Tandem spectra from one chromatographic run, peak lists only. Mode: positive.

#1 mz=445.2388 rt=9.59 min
177.1138 (16), 256.2613 (19), 281.1010 (12), 341.1900 (16), 359.0282 (26), 373.1911 (15), 443.2929 (9), 445.2453 (100)

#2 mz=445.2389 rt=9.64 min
141.0917 (12), 277.1110 (9), 279.0317 (11), 310.3306 (13), 374.8246 (9), 391.2827 (14), 443.3201 (18), 445.2388 (100)

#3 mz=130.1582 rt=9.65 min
130.1607 (100)

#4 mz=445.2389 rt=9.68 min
125.0716 (8), 132.0976 (26), 303.3696 (6), 303.9249 (4), 359.0338 (14), 399.2332 (12), 431.0806 (12), 442.3924 (13), 443.3563 (14), 445.2393 (100)

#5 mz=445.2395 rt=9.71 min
107.9652 (9), 253.1429 (19), 295.1875 (18), 333.0869 (11), 361.1570 (11), 400.8329 (7), 443.2267 (12), 443.2953 (8), 445.2427 (100)

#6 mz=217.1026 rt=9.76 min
132.9749 (28), 212.9790 (21), 217.1051 (100)

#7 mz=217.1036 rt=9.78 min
135.9291 (9), 174.9487 (7), 215.1124 (8), 217.1019 (100)

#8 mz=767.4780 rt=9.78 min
157.1098 (5), 192.8239 (3), 198.9737 (51), 262.8361 (7), 287.1909 (7), 288.2012 (6), 299.2746 (8), 301.3425 (5), 303.2675 (8), 313.0948 (8), 401.2039 (6), 409.2974 (10), 410.9684 (7), 458.2787 (7), 459.1465 (5), 537.3961 (5), 537.4874 (11), 538.5014 (5), 553.5037 (4), 593.5525 (4), 595.5468 (4), 597.2719 (9), 717.9490 (7), 735.3774 (6), 754.2489 (3), 765.3358 (5), 765.4839 (12), 767.4832 (100)

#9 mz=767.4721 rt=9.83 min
123.1169 (8), 176.9927 (7), 195.0825 (7), 198.9711 (58), 216.9955 (7), 249.9884 (5), 253.1061 (8), 257.0016 (5), 287.1916 (7), 299.1895 (9), 314.2762 (5), 315.2267 (17), 326.1184 (7), 370.3251 (6), 423.2013 (5), 430.2455 (4), 497.2265 (11), 498.2269 (6), 504.2721 (5), 506.2726 (5), 537.4803 (5), 537.5233 (6), 538.5101 (7), 579.5363 (6), 748.9759 (5), 764.7093 (7), 765.4611 (5), 767.4834 (100)

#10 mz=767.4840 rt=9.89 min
198.9732 (48), 199.9834 (3), 200.9764 (3), 214.9535 (4), 216.9417 (4), 216.9895 (6), 217.1752 (3), 226.9530 (7), 283.2541 (3), 288.1963 (4), 315.2278 (10), 374.9623 (3), 401.2021 (4), 402.1946 (2), 423.1833 (4), 425.1937 (2), 430.9147 (2), 451.2155 (7), 475.2459 (7), 480.8477 (2), 497.2308 (2), 498.9298 (3), 503.2761 (2), 525.2539 (5), 535.1213 (2), 579.5161 (2), 703.0135 (2), 767.4850 (100)

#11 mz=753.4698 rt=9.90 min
158.9617 (6), 169.1157 (7), 198.9734 (50), 203.0059 (2), 226.9479 (19), 242.9257 (5), 311.8317 (5), 352.8885 (5), 362.9083 (2), 416.2433 (6), 423.1725 (4), 430.8455 (4), 430.9221 (4), 447.9079 (5), 451.2235 (4), 472.9019 (4), 478.8339 (2), 480.8393 (3), 489.2752 (8), 496.2399 (3), 547.8332 (5), 702.8871 (2), 704.9492 (5), 751.4000 (4), 753.4683 (100)

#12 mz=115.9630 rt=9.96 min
83.9490 (14), 106.0543 (16), 115.9651 (100)

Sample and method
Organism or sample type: Staphylococcus aureus
Acquired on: maXis
Preparation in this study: Extraction with 50/50 ethyl acetate/methanol, cleanup on Oasis HLB SPE cartridges (30 mg), LC-MS/MS on a maXis instrument.
Material: bacterial isolate extract
Extract: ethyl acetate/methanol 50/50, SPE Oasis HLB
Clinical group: atopic dermatitis
Title: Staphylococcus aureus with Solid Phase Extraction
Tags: metabolomics, LC-MS
MassIVE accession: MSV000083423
